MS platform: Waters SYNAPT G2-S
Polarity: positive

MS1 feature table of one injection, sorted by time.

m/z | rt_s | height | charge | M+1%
284.294 | 9 | 3.7e2 | - | -
307.868 | 9 | 2.0e2 | - | -
152.974 | 10 | 1.1e2 | - | -
280.872 | 11 | 1.3e2 | - | -
136.917 | 11 | 1.3e2 | - | -
126.981 | 13 | 2.8e2 | - | -
112.962 | 13 | 1.7e2 | - | -
273.890 | 13 | 1.6e2 | - | -
295.837 | 13 | 9.0e1 | - | -
89.934 | 15 | 3.8e2 | - | -
219.894 | 15 | 2.0e2 | - | -
140.988 | 15 | 1.4e2 | - | -
258.884 | 16 | 4.1e2 | - | -
183.957 | 16 | 1.5e2 | - | -
145.950 | 16 | 1.5e2 | - | -
140.063 | 16 | 1.3e2 | - | -
281.103 | 18 | 1.5e2 | - | -
156.884 | 18 | 1.3e2 | - | -
156.037 | 19 | 3.9e2 | - | -
111.962 | 19 | 3.4e2 | - | -
173.074 | 19 | 2.9e2 | - | -
90.970 | 19 | 8.6e1 | - | -
309.188 | 20 | 1.3e2 | - | -
213.886 | 21 | 3.1e2 | - | -
357.847 | 21 | 1.7e2 | - | -
183.106 | 21 | 1.6e2 | - | -
98.979 | 21 | 1.1e2 | - | -
154.977 | 23 | 2.2e2 | - | -
97.953 | 23 | 2.1e2 | - | -
317.055 | 23 | 1.8e2 | - | -
234.860 | 23 | 1.7e2 | - | -
246.862 | 24 | 2.5e2 | - | -
293.109 | 28 | 1.9e2 | - | -
127.949 | 28 | 1.8e2 | - | -
191.914 | 28 | 1.7e2 | - | -
138.984 | 29 | 2.7e2 | - | -
197.125 | 29 | 2.6e2 | - | -
140.086 | 29 | 1.4e2 | - | -
193.946 | 29 | 1.2e2 | - | -
182.929 | 29 | 1.1e2 | - | -
309.936 | 30 | 3.0e2 | - | -
92.959 | 30 | 1.6e2 | - | -
163.035 | 30 | 1.3e2 | - | -
185.888 | 30 | 1.2e2 | - | -
307.861 | 31 | 2.1e2 | - | -
367.267 | 31 | 1.9e2 | - | -
209.976 | 31 | 1.3e2 | - | -
102.948 | 31 | 1.2e2 | - | -
161.007 | 33 | 3.3e2 | - | -
312.327 | 33 | 2.4e2 | - | -
429.253 | 33 | 1.9e2 | - | -
413.271 | 33 | 1.6e2 | - | -
347.821 | 33 | 1.2e2 | - | -
195.998 | 33 | 8.2e1 | - | -
173.074 | 34 | 2.9e2 | - | -
150.909 | 34 | 2.2e2 | - | -
317.051 | 34 | 2.1e2 | - | -
222.125 | 34 | 1.6e2 | - | -
112.962 | 34 | 1.5e2 | - | -
284.237 | 35 | 2.2e2 | - | -
184.883 | 35 | 1.8e2 | - | -
124.948 | 35 | 1.6e2 | - | -
275.887 | 35 | 1.3e2 | - | -
296.900 | 35 | 7.6e1 | - | -
296.907 | 36 | 1.5e2 | - | -
357.843 | 36 | 9.4e1 | - | -
156.957 | 37 | 2.4e2 | - | -
279.863 | 37 | 2.1e2 | - | -
115.958 | 37 | 1.6e2 | - | -
309.939 | 37 | 1.5e2 | - | -
241.883 | 40 | 2.2e2 | - | -
172.970 | 41 | 3.2e2 | - | -
214.138 | 41 | 2.4e2 | - | -
301.076 | 43 | 3.8e2 | - | -
219.055 | 43 | 1.4e2 | - | -
383.265 | 43 | 1.3e2 | - | -
179.102 | 43 | 1.3e2 | - | -
95.967 | 44 | 3.4e2 | - | -
236.937 | 44 | 2.1e2 | - | -
281.101 | 44 | 1.4e2 | - | -
194.113 | 45 | 3.7e2 | - | -
199.178 | 45 | 2.0e2 | - | -
192.933 | 45 | 1.8e2 | - | -
92.960 | 45 | 1.7e2 | - | -
229.142 | 45 | 1.4e2 | - | -
140.998 | 46 | 2.1e2 | - | -
309.854 | 46 | 1.1e2 | - | -
302.081 | 47 | 1.4e2 | - | -
97.954 | 47 | 1.4e2 | - | -
309.186 | 47 | 1.3e2 | - | -
161.004 | 47 | 7.4e1 | - | -
184.988 | 49 | 2.3e2 | - | -
317.053 | 49 | 2.1e2 | - | -
136.916 | 49 | 1.9e2 | - | -
173.926 | 49 | 1.6e2 | - | -
70.935 | 49 | 1.6e2 | - | -
194.924 | 49 | 1.0e2 | - | -
141.978 | 50 | 3.8e2 | - | -
135.074 | 50 | 3.2e2 | - | -
222.956 | 50 | 2.2e2 | - | -
